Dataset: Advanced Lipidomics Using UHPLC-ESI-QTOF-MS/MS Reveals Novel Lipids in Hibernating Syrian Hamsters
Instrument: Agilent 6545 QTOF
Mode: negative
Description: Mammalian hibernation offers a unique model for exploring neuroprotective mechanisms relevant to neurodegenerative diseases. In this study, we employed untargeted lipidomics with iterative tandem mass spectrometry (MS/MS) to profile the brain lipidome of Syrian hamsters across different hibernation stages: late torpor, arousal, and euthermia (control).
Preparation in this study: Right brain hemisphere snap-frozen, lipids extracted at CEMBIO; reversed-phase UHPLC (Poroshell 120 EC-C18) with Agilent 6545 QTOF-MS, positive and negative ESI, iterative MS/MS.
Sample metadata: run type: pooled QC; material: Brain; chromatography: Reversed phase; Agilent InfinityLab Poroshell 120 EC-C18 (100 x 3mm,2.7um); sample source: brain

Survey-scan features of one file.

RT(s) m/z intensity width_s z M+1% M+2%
671 900.561 8.0e2 4 - - -
671 768.553 5.0e3 8 - - -
671 870.645 4.7e3 7 1 57 21
671 899.679 2.0e3 6 - - -
671 1082.789 1.6e3 7 1 61 -
671 869.647 1.3e3 7 - - -
671 1110.820 1.3e3 7 1 70 -
671 1038.563 1.3e3 7 1 56 -
671 482.298 1.2e3 32 - - -
671 900.571 8.2e2 8 - - -
672 187.097 1.3e3 54 - - -
672 1063.824 1.3e3 7 - - -
672 483.301 8.1e2 9 - - -
672 774.625 7.8e2 8 - - -
672 1054.555 2.9e3 12 - - -
672 1076.835 1.9e3 7 - - -
672 872.504 1.0e3 10 - - -
672 1090.847 8.7e2 7 1 64 -
672 915.652 7.9e2 5 - - -
673 1498.164 5.8e3 5 1 91 49
673 924.692 2.9e3 5 1 52 20
673 1074.821 2.4e3 5 1 63 -
673 566.283 1.8e3 12 - - -
673 1042.639 1.7e3 6 1 59 -
673 1122.820 1.4e3 4 1 92 -
673 1136.557 1.0e3 13 - - -
673 806.987 9.7e2 41 - - -
673 171.138 9.0e2 15 - - -
673 956.612 6.6e3 5 1 66 29
673 881.648 5.4e3 5 - - -
673 896.659 4.6e3 5 1 55 -
673 876.559 2.4e3 7 - - -
673 648.286 2.3e3 13 - - -
673 878.555 2.0e3 5 1 54 -
673 960.634 1.9e3 6 1 42 -
673 841.633 1.5e3 3 - - -
673 730.289 1.4e3 25 - - -
673 880.593 1.3e3 7 - - -
673 708.307 1.1e3 23 - - -
673 1136.836 1.1e3 4 1 83 -
673 132.922 1.0e3 41 - - -
673 306.218 9.7e2 23 - - -
673 495.441 8.0e2 12 - - -
673 194.081 7.9e2 32 - - -
673 1080.901 7.8e2 3 - - -
674 972.552 6.5e3 11 1 47 19
674 842.631 5.4e3 5 1 52 18
674 928.582 4.5e3 5 1 68 -
674 811.527 2.4e3 10 1 55 -
674 1088.836 1.9e3 5 1 66 -
674 822.626 1.9e3 4 - - -
674 1102.853 1.5e3 4 1 73 -
674 1108.806 1.5e3 5 1 66 -
674 895.663 1.2e3 4 - - -
674 756.554 1.1e3 9 1 54 -
674 866.505 9.5e2 12 - - -
674 102.965 9.3e2 8 - - -
674 928.670 9.0e2 4 - - -
674 790.310 8.4e2 24 - - -
674 482.313 7.9e2 5 - - -
674 1020.656 2.8e3 5 1 58 26
674 703.549 2.0e3 9 - - -
674 917.554 1.3e3 10 - - -
674 906.533 9.9e2 12 - - -
674 789.547 8.1e2 42 - - -
675 835.541 2.5e3 9 1 45 -
675 1476.075 2.1e3 7 1 92 -
675 1055.558 1.6e3 11 1 45 -
675 1522.163 1.6e3 4 1 91 -
675 877.558 1.1e3 7 - - -
675 881.599 9.7e2 4 - - -
675 785.507 8.6e2 24 - - -
675 1548.180 4.5e3 4 1 104 42
675 1454.093 2.9e3 6 1 93 49
676 779.578 1.8e3 9 - - -
676 930.537 1.0e3 7 - - -
676 1582.078 8.7e2 6 1 88 -
676 1478.091 4.6e3 5 1 87 41
676 1500.075 3.0e3 5 1 94 92
676 824.522 1.6e3 10 1 44 -
676 1524.076 1.2e3 5 1 113 59
677 884.774 2.5e3 6 1 58 28
677 784.503 1.8e3 11 - - -
677 848.530 1.2e3 10 1 60 -
677 859.728 8.3e2 6 - - -
677 890.726 6.3e3 6 1 66 28
677 876.711 5.4e3 7 1 62 23
677 870.758 5.3e3 7 1 61 26
677 1316.085 4.8e3 5 1 94 43
677 996.552 4.7e3 8 1 58 -
677 904.742 4.5e3 6 1 61 29
677 525.467 2.9e3 8 - - -
677 862.694 1.6e3 6 1 69 -
677 846.791 1.5e3 7 1 73 -
677 830.688 1.2e3 6 1 68 -
677 649.290 8.0e2 23 - - -
677 670.564 7.9e2 8 - - -
677 722.524 7.9e2 7 - - -
678 584.541 3.9e3 7 1 38 -
678 1078.555 2.2e3 7 - - -
678 1150.084 1.6e3 4 1 109 -
678 663.569 1.5e3 7 - - -
678 568.298 1.4e3 7 - - -
678 792.325 8.0e2 5 - - -
678 158.975 4.2e3 8 - - -
678 592.528 2.9e3 7 1 35 -
678 130.943 2.8e3 7 - - -
678 646.503 2.3e3 7 - - -
678 1024.041 2.1e3 68 - - -
678 696.577 1.9e3 8 1 49 -
678 780.556 1.9e3 6 1 49 -
678 631.546 1.7e3 8 - - -
678 607.541 1.4e3 5 - - -
678 632.543 1.3e3 5 - - -
678 638.571 1.3e3 8 - - -
678 638.536 1.1e3 8 - - -
678 668.512 9.6e2 7 - - -
678 639.570 8.8e2 7 - - -
678 916.656 8.5e2 10 - - -
678 609.546 8.4e2 6 - - -
678 896.502 8.1e2 4 - - -
679 684.522 1.6e3 7 1 58 37
679 626.300 1.4e3 3 - - -
679 648.496 1.3e3 7 - - -
679 640.551 1.2e3 7 - - -
679 668.545 1.2e3 6 - - -
679 692.597 9.0e2 9 - - -
679 644.461 5.9e3 7 1 46 99
679 664.567 5.7e3 8 1 45 -
679 648.567 5.0e3 6 - - -
679 654.566 2.2e3 7 1 48 -
679 666.511 1.7e3 5 - - -
679 664.515 1.4e3 7 1 46 -
679 1079.558 1.3e3 8 1 53 -
679 628.319 1.3e3 8 - - -
679 644.506 1.2e3 5 1 49 -
679 732.304 1.1e3 8 - - -
679 608.556 9.5e2 6 - - -
679 1160.557 8.3e2 6 - - -
679 694.495 8.1e2 4 - - -
680 650.301 2.0e3 7 - - -
680 526.470 1.2e3 9 - - -
680 647.505 1.2e3 7 - - -
680 641.554 8.3e2 6 - - -
680 802.639 1.1e3 5 1 66 -
680 710.322 9.2e2 7 - - -
681 387.025 2.2e3 12 - - -
681 656.548 1.0e3 6 - - -
681 794.569 3.9e3 7 - - -
681 859.563 2.0e3 8 - - -
681 126.057 1.9e3 26 - - -
682 981.649 4.6e3 5 1 51 19
682 651.476 2.1e3 6 1 46 42
682 1063.651 1.9e3 6 1 54 -
682 511.016 1.0e3 10 - - -
682 941.566 9.9e2 6 - - -
682 1145.653 8.6e2 4 - - -
682 147.004 1.1e3 20 - - -
683 635.504 1.3e3 6 - - -
683 960.569 9.5e2 6 - - -
683 879.567 8.2e2 5 - - -
683 862.558 8.2e2 12 - - -
683 924.592 1.1e3 5 1 52 -
683 1190.605 8.6e2 4 - - -
684 1066.615 5.9e3 6 1 58 21
684 843.657 5.4e3 5 1 46 15
684 1148.618 2.3e3 6 1 57 25
684 861.484 1.5e3 5 1 60 -
684 757.499 1.5e3 5 - - -
684 925.660 1.4e3 7 1 58 -
684 596.531 8.9e2 11 - - -
684 943.486 8.0e2 4 - - -
684 1582.198 8.0e2 2 1 103 -
684 894.633 6.1e3 4 1 50 -
684 174.953 1.1e3 9 - - -
684 102.964 9.6e2 13 - - -
684 1021.660 9.2e2 3 - - -
684 1019.956 8.8e2 22 - - -
684 880.563 8.7e2 5 - - -
684 1006.594 8.1e2 5 - - -
685 878.565 1.8e3 7 - - -
685 797.567 1.5e3 7 - - -
685 905.608 1.5e3 5 - - -
685 860.570 1.3e3 7 1 48 -
685 1060.643 1.1e3 4 1 74 -
685 582.368 8.5e2 6 - - -
685 353.213 7.8e2 16 - - -
685 667.598 4.5e3 8 1 42 -
685 938.653 4.3e3 5 1 57 21
685 978.642 3.1e3 6 1 56 -
685 798.563 1.2e3 6 - - -
685 142.019 1.1e3 13 - - -
685 515.446 1.0e3 7 - - -
685 520.280 8.5e2 15 - - -
685 1042.637 8.4e2 5 - - -
685 918.584 8.4e2 4 - - -
686 910.623 2.5e3 4 1 64 -
686 878.632 2.1e3 5 - - -
686 888.653 1.4e3 5 1 62 -
686 527.446 8.7e2 43 - - -
686 983.017 2.4e3 7 - - -
686 1046.673 1.4e3 5 1 75 -
686 842.633 1.0e3 3 - - -
686 987.587 9.6e2 12 - - -
687 885.641 6.7e3 4 1 57 20
687 964.669 4.4e3 4 1 63 23
687 936.638 2.7e3 4 1 56 -
687 908.660 1.9e3 2 1 62 -
687 724.580 1.0e3 21 - - -
687 232.170 9.2e2 12 - - -
687 1608.214 8.8e2 3 1 95 -
687 998.568 8.3e2 5 - - -
687 905.650 1.4e3 4 - - -
687 1068.645 9.3e2 3 - - -
687 154.946 9.1e2 15 - - -
687 285.220 7.8e2 5 - - -
688 677.491 2.5e3 5 1 55 44
688 802.573 2.1e3 6 1 68 -
688 656.581 1.7e3 5 1 53 -
688 865.518 8.4e2 7 - - -
688 868.612 4.6e3 5 1 58 25
688 661.521 2.2e3 5 1 59 -
688 905.584 1.5e3 18 - - -
688 884.572 1.0e3 12 - - -
688 914.602 1.0e3 5 1 66 -
688 840.574 1.0e3 43 - - -
688 951.610 9.6e2 8 - - -
688 836.569 9.5e2 7 - - -
689 773.582 1.7e3 5 1 46 -
689 850.556 1.7e3 5 1 50 -
689 839.636 1.3e3 5 - - -
689 921.563 7.9e2 11 - - -
689 303.232 1.4e3 14 - - -
689 871.621 1.0e3 14 - - -
689 888.577 8.0e2 10 - - -
690 843.629 4.2e3 2 - - -
690 932.645 3.2e3 4 1 48 -
690 525.466 2.4e3 5 1 47 -
690 850.601 2.3e3 7 - - -
690 922.658 2.2e3 5 1 64 -
690 886.579 1.3e3 8 - - -
690 866.651 1.2e3 4 1 61 -
690 916.623 1.1e3 6 - - -
690 1540.165 8.0e2 3 - - -
690 988.637 4.1e3 4 1 59 21
690 874.822 9.0e2 3 - - -
691 817.580 6.3e3 17 - - -
691 958.575 5.1e3 5 1 55 20
691 1634.229 3.5e3 5 1 97 55
691 1582.177 2.0e3 4 1 92 52
691 1040.578 1.7e3 5 1 60 -
691 879.549 1.0e3 5 - - -
691 800.543 9.7e2 5 - - -
691 205.159 8.7e2 9 - - -
691 636.556 8.7e2 3 - - -
691 1664.179 7.9e2 3 1 112 -
691 822.580 4.5e3 5 - - -
691 887.499 1.4e3 10 - - -
691 383.173 1.3e3 12 - - -
691 1026.604 1.1e3 8 1 61 -
691 868.000 9.3e2 37 - - -
692 950.606 1.2e3 9 - - -
692 878.637 3.5e3 4 1 48 -
692 788.556 3.1e3 4 1 57 -
692 1174.633 2.9e3 9 1 64 26
692 904.579 2.7e3 14 - - -
692 824.580 2.1e3 10 1 51 -
692 683.524 8.2e2 8 - - -
693 783.515 1.6e3 9 1 50 -
693 1013.626 1.2e3 8 - - -
693 986.585 1.2e3 7 - - -
693 829.597 9.5e2 4 1 60 -
693 1256.634 7.9e2 8 - - -
693 900.576 1.2e3 3 1 55 -
693 519.369 9.3e2 4 - - -
694 799.593 2.9e3 3 1 61 -
694 519.278 1.9e3 27 - - -
694 871.676 8.4e2 2 - - -
694 1036.641 3.5e3 5 1 51 23
694 1118.644 1.4e3 7 1 57 -
694 679.557 1.2e3 3 - - -
694 951.677 1.1e3 5 - - -
694 730.560 9.5e2 3 - - -
694 405.285 8.4e2 17 - - -
695 886.623 6.0e3 4 1 54 18
695 869.673 3.7e3 3 - - -
695 854.632 3.1e3 5 1 57 -
695 996.657 2.4e3 4 1 56 -
695 936.636 1.7e3 4 1 56 -
695 845.594 1.5e3 4 - - -
695 1018.638 1.1e3 3 1 71 -
695 468.412 1.0e3 6 - - -
695 1533.164 9.7e2 2 - - -
695 152.990 8.5e2 4 - - -
695 1518.190 2.0e3 3 1 91 -
695 713.536 1.4e3 4 - - -
695 1050.820 8.6e2 2 - - -
696 751.568 5.4e3 18 - - -
696 940.669 4.6e3 5 1 68 -
696 990.563 4.2e3 5 1 58 20
696 932.614 2.4e3 4 1 60 -
696 369.300 2.1e3 28 - - -
696 666.296 9.9e2 3 - - -
696 962.651 9.6e2 4 - - -
696 900.690 9.0e2 2 - - -
696 551.502 8.4e2 6 - - -
696 718.588 8.2e2 11 - - -
696 877.607 6.6e3 3 1 60 -
696 912.639 3.9e3 6 1 58 -
696 884.662 2.8e3 5 1 56 -
696 863.646 2.5e3 9 1 75 -
696 880.648 2.1e3 12 - - -
696 1544.206 1.8e3 3 1 80 -
696 1072.565 1.7e3 5 1 65 -
696 1022.674 1.5e3 10 1 59 -
696 958.626 1.5e3 9 1 88 -
696 802.513 1.2e3 4 - - -
696 1044.655 8.7e2 2 - - -
697 796.557 2.6e3 4 1 70 -
697 1054.644 1.3e3 2 - - -
697 119.923 7.9e2 3 - - -
697 858.562 6.3e3 4 1 60 -
697 680.544 6.0e3 4 - - -
697 602.527 4.1e3 4 1 38 41
697 566.550 4.0e3 3 1 36 -
697 940.568 3.0e3 4 1 45 -
697 906.678 1.2e3 3 - - -
697 1030.672 1.0e3 3 - - -
697 640.576 9.5e2 2 - - -
697 710.565 8.9e2 4 - - -
698 934.576 6.6e3 4 1 56 17
698 737.592 3.4e3 13 1 53 -
698 948.673 3.1e3 4 1 69 -
698 681.538 3.1e3 12 - - -
698 852.642 2.8e3 6 1 68 -
698 1016.578 2.6e3 5 1 68 -
698 966.633 2.0e3 3 1 71 53
698 938.602 1.7e3 4 1 52 -
698 850.823 1.0e3 2 - - -
698 212.063 1.0e3 14 - - -
698 242.176 9.8e2 56 - - -
698 461.334 9.7e2 20 - - -
698 942.678 9.6e2 5 - - -
698 1022.567 9.4e2 2 - - -
698 698.501 9.1e2 2 - - -
698 926.652 5.4e3 4 1 48 -
698 916.569 3.5e3 5 1 52 32
698 898.624 3.5e3 3 1 61 25
698 944.607 2.3e3 4 1 54 -
698 1008.655 1.6e3 3 - - -
698 1556.205 1.5e3 2 1 86 -
698 600.347 1.5e3 37 - - -
698 998.568 1.3e3 6 - - -
698 383.351 1.2e3 26 - - -
698 253.216 1.2e3 31 - - -
698 1098.581 1.1e3 3 - - -
698 1030.639 9.5e2 2 - - -
698 355.284 9.2e2 15 - - -
698 1076.835 8.5e2 3 - - -
698 923.657 8.4e2 3 - - -
699 896.659 4.7e3 3 1 64 -
699 1056.654 2.8e3 4 1 62 -
699 903.620 2.0e3 4 1 67 -
699 1088.837 1.2e3 3 1 77 -
699 485.259 1.1e3 14 - - -
699 970.629 4.3e3 4 1 72 -
699 460.329 4.3e3 30 - - -
699 1034.672 4.1e3 4 1 61 -
699 499.274 2.1e3 32 - - -
699 825.611 1.7e3 4 - - -
699 594.546 1.6e3 3 - - -
699 938.706 1.5e3 3 - - -
699 1094.917 1.2e3 2 1 80 -
700 855.581 4.9e3 4 1 55 19
700 282.251 3.4e3 399 - - -
700 682.598 2.1e3 3 - - -
700 823.566 2.0e3 4 - - -
700 824.615 1.9e3 3 - - -
700 920.558 1.5e3 22 - - -
700 157.122 1.1e3 24 - - -
700 1138.656 9.5e2 2 - - -
700 702.603 6.3e3 4 1 58 -
700 764.559 4.6e3 3 1 48 -
700 990.652 2.8e3 3 1 61 -
700 708.614 2.4e3 4 - - -
700 879.650 1.4e3 3 - - -
700 878.651 1.3e3 4 - - -
700 489.251 1.2e3 16 - - -
700 881.651 1.2e3 13 - - -
700 407.186 1.0e3 14 - - -
701 794.570 6.6e3 4 - - -
701 395.313 4.4e3 15 1 31 -
701 441.262 3.9e3 15 - - -
701 639.519 1.9e3 4 1 54 -
701 983.664 1.8e3 4 1 63 -
701 947.579 1.3e3 18 - - -
701 653.498 1.2e3 15 - - -
701 958.574 1.1e3 2 - - -
701 143.990 1.0e3 7 - - -
701 670.598 5.6e3 5 1 53 -
